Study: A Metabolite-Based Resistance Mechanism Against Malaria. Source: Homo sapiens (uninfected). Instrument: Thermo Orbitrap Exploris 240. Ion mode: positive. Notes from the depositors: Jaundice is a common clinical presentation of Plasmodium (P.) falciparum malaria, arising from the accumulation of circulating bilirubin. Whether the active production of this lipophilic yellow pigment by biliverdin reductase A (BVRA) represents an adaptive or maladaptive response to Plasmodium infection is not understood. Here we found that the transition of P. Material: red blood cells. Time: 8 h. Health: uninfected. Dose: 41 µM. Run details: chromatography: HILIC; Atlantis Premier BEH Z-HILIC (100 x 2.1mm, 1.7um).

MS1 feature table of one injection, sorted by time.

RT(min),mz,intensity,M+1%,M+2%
8.29,228.1955,9.3e4,-,-
8.29,157.1333,9.0e4,-,-
8.29,393.3383,8.7e4,-,-
8.29,204.1227,7.8e4,-,-
8.29,116.1068,7.6e4,-,-
8.29,261.1305,7.5e4,-,-
8.29,144.1380,7.4e4,-,-
8.29,438.3782,6.7e4,-,-
8.29,287.0803,6.6e4,-,-
8.31,160.0966,2.4e5,8,-
8.31,733.9950,1.1e5,-,-
8.31,188.1278,1.0e5,-,-
8.31,735.9922,9.6e4,-,-
8.31,170.1173,8.0e4,-,-
8.31,731.9980,8.0e4,-,-
8.31,122.0810,5.9e4,-,-
8.34,552.0592,6.9e4,-,-
8.34,553.0578,6.4e4,-,-
8.35,709.0716,4.5e5,7,-
8.35,717.0597,4.2e5,6,42
8.35,285.0466,2.2e5,-,-
8.35,338.0498,1.7e5,-,-
8.35,283.0495,1.4e5,-,-
8.35,177.0432,1.4e5,-,-
8.35,287.0436,1.3e5,-,-
8.35,179.0402,1.3e5,-,-
8.35,340.0467,1.2e5,-,-
8.35,707.0746,1.1e5,-,-
8.35,336.0527,7.3e4,-,-
8.35,721.0537,6.1e4,-,-
8.35,554.0563,5.9e4,-,-
8.38,80.9476,5.2e5,-,-
8.38,718.0210,1.5e5,-,-
8.38,716.0240,1.3e5,-,-
8.38,722.0153,6.6e4,-,-
8.38,290.0019,6.4e4,-,-
8.38,714.0272,6.2e4,-,-
8.38,206.1020,6.0e4,-,-
8.40,720.0181,1.3e5,-,-
8.42,273.1382,7.2e4,-,-
8.43,316.7758,5.5e5,-,-
8.43,312.7818,4.4e5,-,-
8.43,430.6958,3.9e5,-,-
8.43,432.6928,3.8e5,-,-
8.43,138.9062,3.3e5,-,-
8.43,256.8203,3.1e5,-,-
8.43,140.9032,2.5e5,-,-
8.43,372.7373,2.4e5,-,-
8.43,254.8233,2.2e5,-,-
8.43,434.6899,2.1e5,-,-
8.43,200.8588,2.0e5,-,-
8.43,488.6544,1.8e5,-,-
8.43,374.7344,1.7e5,-,-
8.43,318.7729,1.6e5,-,-
8.43,258.8173,1.5e5,-,-
8.43,195.1226,1.1e5,-,-
8.43,370.7402,1.1e5,-,-
8.43,376.7314,7.7e4,-,-
8.45,334.8364,5.4e5,-,-
8.45,324.8076,4.4e5,-,-
8.45,392.7949,3.8e5,-,-
8.45,322.8105,3.7e5,-,-
8.45,390.7978,3.7e5,-,-
8.45,326.8046,2.7e5,-,-
8.45,266.8491,2.0e5,-,-
8.45,250.1773,1.9e5,-,-
8.45,394.7919,1.9e5,-,-
8.45,336.8334,1.7e5,-,-
8.45,210.8876,1.6e5,-,-
8.45,384.7631,1.5e5,-,-
8.45,121.9742,1.2e5,-,-
8.45,331.2085,1.1e5,-,-
8.45,80.9494,6.9e4,-,-
8.45,123.9712,6.2e4,-,-
8.46,332.8394,5.3e5,-,-
8.46,468.8140,5.1e5,-,-
8.46,148.9350,5.1e5,-,-
8.46,538.7981,4.3e5,-,-
8.46,276.8778,4.2e5,-,-
8.46,470.8109,4.2e5,-,-
8.46,536.8012,4.2e5,-,-
8.46,604.7884,2.9e5,-,-
8.46,606.7853,2.9e5,-,-
8.46,528.7693,2.6e5,-,-
8.46,460.7821,2.3e5,-,-
8.46,458.7852,2.2e5,-,-
8.46,596.7567,2.1e5,-,-
8.46,518.7405,2.0e5,-,-
8.46,150.9321,2.0e5,-,-
8.46,404.8207,1.7e5,-,-
8.46,664.7437,1.7e5,-,-
8.46,213.0802,1.6e5,-,-
8.46,305.1565,1.6e5,-,-
8.46,346.8623,1.6e5,-,-
8.46,472.8078,1.5e5,-,-
8.46,540.7949,1.0e5,-,-
8.46,215.0958,9.1e4,-,-
8.46,139.0476,9.0e4,-,-
8.46,250.1157,9.0e4,-,-
8.46,349.1826,8.0e4,-,-
8.46,278.8749,6.2e4,-,-
8.48,614.8171,5.4e5,-,-
8.48,548.8269,4.5e5,-,-
8.48,682.8044,4.0e5,-,-
8.48,616.8141,3.0e5,-,-
8.48,684.8015,2.6e5,-,-
8.48,750.7915,2.6e5,-,-
8.48,672.7758,1.9e5,-,-
8.48,674.7725,1.8e5,-,-
8.48,740.7631,1.6e5,-,-
8.48,132.0030,1.4e5,-,-
8.48,414.8496,1.2e5,-,-
8.48,886.7666,1.0e5,-,-
8.48,482.8366,9.6e4,-,-
8.48,608.7822,7.9e4,-,-
8.48,808.7503,7.9e4,-,-
8.48,550.8246,6.5e4,-,-
8.48,262.1338,6.2e4,-,-
8.49,105.0421,2.8e5,-,-
8.49,818.7793,1.3e5,26,65
8.49,752.7888,1.3e5,-,-
8.49,65.0127,6.0e4,-,-
8.51,760.8204,4.0e5,16,43
8.51,828.8077,2.6e5,34,28
8.51,64.0167,1.3e5,-,-
8.51,399.3072,7.7e4,-,-
8.51,62.9879,6.9e4,-,-
8.51,487.3595,6.0e4,-,-
8.51,82.0261,5.9e4,-,-
8.52,838.8364,3.3e5,15,-
8.52,896.7945,1.5e5,23,22
8.52,799.8289,9.5e4,-,-
8.52,867.8153,8.7e4,-,-
8.52,804.8435,7.5e4,-,-
8.52,872.8302,6.9e4,-,-
8.52,429.3178,6.8e4,-,-
8.52,731.8410,6.2e4,-,-
8.54,242.9250,2.5e5,-,-
8.54,204.2260,1.8e5,-,-
8.54,273.1668,1.0e5,21,-
8.54,443.3334,7.0e4,36,-
8.54,385.2918,6.7e4,-,-
8.54,413.3229,5.8e4,-,-
8.55,261.1304,5.4e5,-,-
8.55,341.2655,9.5e4,-,-
8.57,217.1043,5.0e5,9,-
8.57,299.1823,1.0e5,-,-
8.58,173.0781,3.7e5,-,-
8.58,250.0408,2.4e5,-,-
8.58,252.0377,7.4e4,-,-
8.60,228.1339,2.5e5,10,-
8.60,215.1249,1.0e5,-,-
8.62,144.1016,4.2e5,8,-
8.62,378.8996,9.7e4,-,-
8.62,446.8869,8.7e4,-,-
8.62,514.8740,6.7e4,-,-
8.63,117.1384,1.1e5,-,-
8.63,310.9123,7.3e4,-,-
8.63,436.8581,6.4e4,-,-
8.66,231.1699,8.3e4,-,-
8.66,69.0446,7.7e4,-,-
8.66,368.8708,5.9e4,-,-
8.68,194.1172,5.2e5,-,-
8.68,232.8962,1.2e5,-,-
8.68,112.0948,1.1e5,-,-
8.69,305.1477,4.4e5,13,36
8.69,368.2191,9.7e4,-,-
8.69,233.0782,8.1e4,-,-
8.71,261.1440,9.4e4,-,-
8.72,143.1540,1.4e5,-,-
8.72,144.1380,8.4e4,-,-
8.72,145.1697,7.4e4,-,-
8.74,103.1227,6.9e4,-,-
8.75,118.0860,4.5e5,-,-
8.77,182.1648,1.9e5,-,-
8.79,102.1275,2.1e5,-,-
8.79,245.1062,1.7e5,-,-
8.80,184.1805,2.6e5,-,-
8.82,252.0773,1.1e5,-,-
8.82,274.0852,8.9e4,19,-
8.82,186.1055,7.4e4,-,-
8.83,118.0860,4.7e5,-,-
8.83,268.0512,7.5e4,-,-
8.83,192.1227,6.6e4,-,-
8.83,184.0899,5.9e4,-,-
8.85,176.0291,1.1e5,-,-
8.85,283.0620,6.4e4,-,-
8.86,113.1071,4.5e5,-,-
8.86,133.0734,2.9e5,-,-
8.88,263.0822,3.0e5,9,-
8.88,278.1229,7.4e4,-,-
8.88,312.0150,6.0e4,-,-
8.89,88.0755,2.8e5,-,-
8.89,162.1122,1.7e5,-,-
8.89,244.0277,1.0e5,-,-
8.89,86.0598,6.0e4,-,-
8.91,277.1043,9.5e4,-,-
8.91,345.0653,6.2e4,-,-
8.92,83.0602,1.8e5,-,-
8.92,132.0710,1.0e5,17,-
8.92,616.1754,7.6e4,-,-
8.92,260.0016,6.0e4,-,-
8.94,136.0478,4.8e5,5,-
8.94,406.1313,1.1e5,-,-
8.94,378.1774,1.0e5,-,-
8.94,422.1052,7.9e4,18,-
8.94,227.1387,6.9e4,-,-
8.94,166.0859,6.1e4,-,-
8.97,509.2466,2.9e5,20,-
8.97,323.0835,1.3e5,-,-
8.97,460.1607,9.9e4,-,-
8.97,384.1494,7.8e4,-,-
8.98,438.1788,4.7e5,15,-
8.98,700.3171,1.4e5,-,-
8.98,249.1554,1.4e5,-,-
8.98,809.4043,1.2e5,30,-
8.98,190.9790,8.0e4,-,-
8.98,286.1249,5.9e4,-,-
8.98,591.2299,5.9e4,-,-
8.98,171.0294,5.9e4,-,-
9.00,307.1096,4.2e5,12,-
9.00,678.3352,3.5e5,25,-
9.00,115.1228,3.4e5,-,-
9.00,432.1708,3.4e5,13,6
9.00,569.2480,2.2e5,20,-
9.00,152.0218,2.2e5,-,-
9.00,525.2842,1.9e5,19,-
9.00,264.1429,1.6e5,-,-
9.00,612.8007,1.2e5,50,-
9.00,558.2566,8.2e4,-,-
9.00,623.7917,6.3e4,56,-
9.02,192.0142,2.6e5,-,-
9.02,329.0914,1.3e5,-,-
9.02,454.1529,1.2e5,24,-
9.02,123.0550,1.0e5,-,-
9.02,356.1957,6.9e4,-,-
9.03,94.0618,2.3e5,-,-
9.05,298.9805,7.1e4,-,-
9.06,184.9852,4.0e5,-,-
9.06,538.7980,7.2e4,-,-
9.08,194.1172,4.1e5,-,-
9.08,120.0653,2.2e5,-,-
9.08,210.1961,9.6e4,-,-
9.08,251.1849,7.0e4,-,-
9.08,438.3781,6.6e4,-,-
9.09,470.8107,5.5e5,10,-
9.09,303.8832,3.8e5,-,-
9.09,511.8373,3.3e5,-,-
9.09,535.8372,2.1e5,-,-
9.09,492.8155,2.1e5,-,-
9.09,487.8374,1.8e5,-,-
9.09,512.8211,1.7e5,-,-
9.09,488.8214,1.5e5,-,-
9.09,453.7834,1.1e5,-,-
9.09,587.7382,1.1e5,-,-
9.09,468.8155,8.6e4,-,-
9.09,158.9612,6.7e4,-,-
9.09,186.9559,6.0e4,-,-
9.11,88.0755,2.4e5,-,-
9.11,182.1648,2.2e5,-,-
9.11,375.3211,1.4e5,19,-
9.11,256.1751,1.2e5,-,-
9.11,393.3383,7.9e4,35,-
9.11,293.1158,7.6e4,-,-
9.11,228.1954,7.5e4,-,-
9.12,115.1227,4.8e5,-,-
9.12,184.1805,2.7e5,13,-
9.14,72.0806,2.9e5,-,-
9.16,88.0755,2.4e5,-,-
9.16,156.1492,9.7e4,-,-
9.17,194.1171,3.8e5,-,-
9.17,129.0656,3.0e5,-,-
9.19,169.9855,2.6e5,-,-
9.19,100.1118,1.7e5,-,-
9.19,185.9594,1.4e5,-,-
9.19,170.0323,1.0e5,-,-
9.19,102.0547,8.5e4,-,-
9.19,204.2260,6.2e4,-,-
9.19,148.0036,6.1e4,-,-
9.20,146.1649,4.6e5,-,-
9.20,118.0860,4.2e5,-,-
9.20,124.0787,3.5e5,-,-
9.20,263.0822,2.7e5,9,-
9.20,247.1083,1.4e5,-,-
9.20,164.0291,1.1e5,-,-
9.22,194.1172,4.2e5,-,-
9.22,180.0030,6.8e4,-,-
9.23,394.3521,6.1e4,-,-
9.30,184.1805,2.8e5,-,-
9.31,118.1224,6.5e4,-,-
9.33,305.1477,7.3e4,-,-
9.34,113.1071,4.8e5,-,-
9.34,157.1332,1.0e5,-,-
9.34,242.9250,6.8e4,-,-
9.36,115.1227,4.9e5,8,-
9.36,139.1227,3.4e5,-,-
9.37,130.1588,3.6e5,-,-
9.37,88.0755,2.3e5,-,-
9.40,102.1275,2.4e5,-,-
9.40,114.0911,1.6e5,7,-
9.40,75.0933,6.7e4,-,-
9.40,159.1489,6.2e4,-,-
9.42,226.9511,7.9e4,-,-
9.43,182.1648,2.0e5,-,-
9.43,240.1802,1.4e5,-,-
9.48,74.0947,1.8e5,-,-
9.50,88.0754,2.2e5,-,-
9.50,116.1068,9.8e4,-,-
9.51,166.0529,1.2e5,-,-
9.51,128.0704,9.2e4,-,-
9.53,129.1020,1.5e5,-,-
9.53,284.2063,1.3e5,19,-
9.54,247.1082,1.4e5,-,-
9.54,368.2191,8.5e4,-,-
9.56,299.0432,4.6e5,-,-
9.56,351.0567,8.7e4,-,-
9.56,189.1230,7.6e4,-,-
9.56,317.0071,7.6e4,-,-
9.57,203.2226,2.2e5,-,-
9.57,60.0442,1.1e5,-,-
9.57,890.8230,6.2e4,-,-
9.59,521.1676,5.5e5,15,-
9.59,166.0529,3.0e5,-,-
9.59,537.1416,2.5e5,-,-
9.59,83.0602,2.4e5,-,-
9.59,775.2399,2.4e5,-,-
9.59,629.2254,2.4e5,51,-
9.59,298.1537,1.7e5,-,-
9.59,172.0668,1.6e5,-,-
9.59,225.1264,1.1e5,-,-
9.59,172.1329,1.1e5,-,-
9.60,214.1182,2.9e5,-,-
9.60,748.2750,2.5e5,63,-
9.60,521.2409,2.5e5,-,-
9.60,404.1510,2.5e5,-,-
9.60,262.0864,1.3e5,-,-
9.60,552.0970,1.2e5,-,-
9.60,756.7619,1.2e5,-,-
9.60,284.1408,1.1e5,-,-
9.60,167.0125,1.0e5,-,-
9.62,132.1016,4.7e5,-,-
9.62,167.1540,2.1e5,-,-
9.62,753.7588,1.7e5,-,-
9.62,239.1582,1.7e5,-,-
9.62,759.3393,1.4e5,-,-
9.62,370.1749,1.3e5,-,-
9.62,540.1185,9.7e4,-,-
9.64,239.0788,3.4e5,-,-
9.64,81.9209,3.3e5,-,-
9.64,541.1135,2.2e5,-,-
9.64,99.0897,2.2e5,-,-
9.64,452.2165,1.7e5,-,-
9.64,410.1649,1.2e5,-,-
9.64,79.0210,1.0e5,-,-
9.65,768.2128,5.3e5,38,-
9.65,856.3320,2.6e5,64,-
9.65,199.1801,1.4e5,-,-
9.67,543.1127,2.2e5,-,-
9.67,191.1024,2.1e5,-,-
9.67,719.3032,1.9e5,-,-
9.67,872.3067,1.9e5,-,-
9.67,221.0949,1.9e5,-,-
9.67,237.0901,1.8e5,-,-
9.67,126.0547,1.3e5,-,-
9.67,119.3006,1.1e5,-,-
9.68,265.1017,5.2e5,-,-
9.68,760.3596,4.4e5,-,-
9.68,99.0909,3.3e5,-,-
9.68,295.0249,2.8e5,-,-
9.68,88.0753,2.7e5,-,-
9.68,152.0363,1.7e5,-,-
9.68,615.2261,1.7e5,-,-
9.68,515.1466,1.5e5,-,-
9.68,528.1197,1.4e5,-,-
9.68,747.7706,1.0e5,-,-
9.70,312.1946,4.7e5,-,-
9.70,79.4785,4.3e5,-,-
9.70,503.2002,3.9e5,-,-
9.70,241.0932,2.5e5,-,-
9.70,119.3018,2.4e5,-,-
9.70,242.0982,1.9e5,-,-
9.70,538.1175,1.5e5,-,-
9.70,60.0442,1.5e5,-,-
9.70,60.0275,1.2e5,-,-
9.70,285.1612,1.2e5,-,-
9.70,81.9766,9.7e4,-,-
9.71,735.2775,5.6e5,-,-
9.71,481.2053,2.5e5,-,-
9.71,481.1951,2.1e5,-,-
9.71,74.0599,2.1e5,-,-
9.71,302.1139,2.0e5,-,-
9.71,297.0206,1.7e5,-,-
9.71,873.3062,1.6e5,-,-
9.71,552.0970,1.3e5,-,-
9.71,136.0615,1.3e5,-,-
9.71,283.1122,1.1e5,-,-
9.73,853.8297,5.3e5,47,-
9.73,539.1171,3.9e5,-,-
9.73,735.7775,2.1e5,-,-
9.73,502.1848,1.8e5,-,-
